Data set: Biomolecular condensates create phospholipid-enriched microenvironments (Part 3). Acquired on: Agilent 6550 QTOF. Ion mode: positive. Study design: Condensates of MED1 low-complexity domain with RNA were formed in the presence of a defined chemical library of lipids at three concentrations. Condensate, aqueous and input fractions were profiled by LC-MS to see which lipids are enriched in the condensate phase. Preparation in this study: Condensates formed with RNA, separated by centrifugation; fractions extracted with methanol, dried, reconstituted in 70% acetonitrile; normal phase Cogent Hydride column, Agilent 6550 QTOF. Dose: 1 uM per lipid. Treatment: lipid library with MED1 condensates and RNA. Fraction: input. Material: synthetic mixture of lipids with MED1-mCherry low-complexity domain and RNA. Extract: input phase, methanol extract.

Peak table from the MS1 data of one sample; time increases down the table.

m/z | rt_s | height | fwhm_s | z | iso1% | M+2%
122.094 | 549 | 2.4e4 | 5 | - | - | -
1047.035 | 549 | 9.2e3 | 10 | 1 | 85 | 65
524.022 | 549 | 8.8e3 | 8 | - | - | -
575.550 | 549 | 8.8e3 | 12 | - | - | -
1045.039 | 549 | 6.8e3 | 9 | 1 | 75 | -
300.217 | 549 | 4.8e3 | 19 | - | - | -
252.171 | 550 | 1.5e4 | 9 | - | - | -
249.073 | 550 | 9.5e3 | 14 | - | - | -
264.196 | 550 | 7.6e3 | 15 | - | - | -
185.092 | 550 | 6.6e3 | 19 | - | - | -
221.189 | 550 | 6.1e3 | 8 | - | - | -
659.196 | 550 | 4.8e3 | 10 | - | - | -
313.195 | 551 | 1.8e4 | 71 | - | - | -
559.520 | 551 | 1.4e4 | 11 | 1 | 37 | -
794.996 | 551 | 7.0e3 | 12 | - | - | -
385.305 | 551 | 6.8e3 | 26 | - | - | -
706.453 | 551 | 6.7e3 | 20 | - | - | -
342.198 | 551 | 5.8e3 | 9 | - | - | -
383.351 | 551 | 5.2e3 | 24 | - | - | -
385.335 | 551 | 5.1e3 | 17 | - | - | -
337.224 | 551 | 4.8e3 | 7 | - | - | -
356.320 | 551 | 4.7e3 | 15 | - | - | -
427.370 | 551 | 4.3e3 | 11 | - | - | -
138.091 | 552 | 2.8e4 | 137 | - | - | -
719.010 | 552 | 1.2e4 | 14 | - | - | -
301.239 | 552 | 9.8e3 | 28 | - | - | -
355.290 | 552 | 9.5e3 | 41 | - | - | -
561.533 | 552 | 8.3e3 | 10 | - | - | -
275.237 | 552 | 7.9e3 | 7 | - | - | -
573.535 | 552 | 7.8e3 | 11 | - | - | -
355.231 | 552 | 7.1e3 | 21 | - | - | -
275.122 | 552 | 5.9e3 | 28 | - | - | -
413.337 | 552 | 5.7e3 | 13 | - | - | -
228.161 | 552 | 5.5e3 | 15 | - | - | -
344.228 | 552 | 4.6e3 | 7 | - | - | -
547.519 | 553 | 3.0e4 | 11 | 1 | 38 | -
371.001 | 553 | 2.0e4 | 16 | - | - | -
239.163 | 553 | 1.6e4 | 6 | - | - | -
262.180 | 553 | 1.5e4 | 16 | - | - | -
411.285 | 553 | 9.8e3 | 40 | - | - | -
301.213 | 553 | 9.8e3 | 30 | - | - | -
324.138 | 553 | 9.4e3 | 35 | - | - | -
329.239 | 553 | 8.9e3 | 26 | - | - | -
280.256 | 553 | 5.4e3 | 31 | - | - | -
207.174 | 553 | 5.3e3 | 18 | - | - | -
284.226 | 553 | 4.7e3 | 6 | - | - | -
835.588 | 553 | 4.7e3 | 7 | - | - | -
374.290 | 553 | 4.2e3 | 10 | - | - | -
318.301 | 554 | 3.6e4 | 10 | - | - | -
473.265 | 554 | 2.1e4 | 43 | 1 | 45 | -
72.044 | 554 | 1.8e4 | 27 | - | - | -
370.253 | 554 | 1.7e4 | 78 | - | - | -
86.060 | 554 | 1.5e4 | 33 | - | - | -
262.105 | 554 | 1.2e4 | 10 | - | - | -
319.300 | 554 | 1.2e4 | 10 | - | - | -
721.007 | 554 | 1.1e4 | 12 | - | - | -
263.124 | 554 | 7.8e3 | 33 | - | - | -
343.257 | 554 | 7.7e3 | 27 | - | - | -
372.996 | 554 | 7.7e3 | 13 | - | - | -
111.044 | 554 | 7.1e3 | 4 | - | - | -
593.489 | 554 | 5.7e3 | 7 | - | - | -
171.106 | 554 | 5.4e3 | 12 | - | - | -
301.142 | 554 | 5.1e3 | 6 | - | - | -
332.243 | 554 | 5.1e3 | 24 | - | - | -
386.326 | 554 | 4.8e3 | 18 | - | - | -
114.057 | 554 | 4.2e3 | 5 | - | - | -
124.086 | 555 | 3.7e4 | 73 | - | - | -
531.489 | 555 | 3.5e4 | 10 | - | - | -
283.200 | 555 | 2.0e4 | 47 | - | - | -
210.131 | 555 | 1.6e4 | 8 | - | - | -
412.278 | 555 | 1.4e4 | 43 | - | - | -
332.109 | 555 | 1.3e4 | 7 | - | - | -
334.173 | 555 | 1.2e4 | 38 | - | - | -
371.256 | 555 | 1.1e4 | 41 | - | - | -
343.227 | 555 | 1.0e4 | 27 | - | - | -
261.144 | 555 | 8.2e3 | 8 | - | - | -
367.225 | 555 | 7.0e3 | 28 | - | - | -
264.159 | 555 | 5.5e3 | 9 | - | - | -
452.482 | 555 | 5.1e3 | 4 | - | - | -
247.130 | 555 | 4.9e3 | 5 | - | - | -
545.504 | 556 | 2.1e4 | 10 | 1 | 42 | -
533.503 | 556 | 1.9e4 | 9 | - | - | -
348.187 | 556 | 1.1e4 | 39 | - | - | -
461.359 | 556 | 1.1e4 | 27 | - | - | -
517.473 | 559 | 3.7e4 | 10 | - | - | -
291.266 | 560 | 3.1e4 | 118 | - | - | -
505.472 | 561 | 2.7e4 | 8 | - | - | -
354.012 | 562 | 2.8e4 | 7 | - | - | -
660.119 | 565 | 2.7e4 | 5 | - | - | -
326.378 | 576 | 2.2e4 | 5 | - | - | -
323.135 | 580 | 3.4e4 | 44 | - | - | -
302.197 | 580 | 2.7e4 | 44 | - | - | -
312.326 | 580 | 2.5e4 | 11 | - | - | -
360.362 | 580 | 2.5e4 | 8 | - | - | -
209.118 | 581 | 2.2e4 | 39 | - | - | -
238.116 | 583 | 1.9e4 | 37 | - | - | -
284.295 | 585 | 2.8e4 | 11 | - | - | -
138.091 | 586 | 2.7e4 | 40 | - | - | -
208.119 | 586 | 1.9e4 | 6 | - | - | -
314.305 | 587 | 3.0e4 | 7 | - | - | -
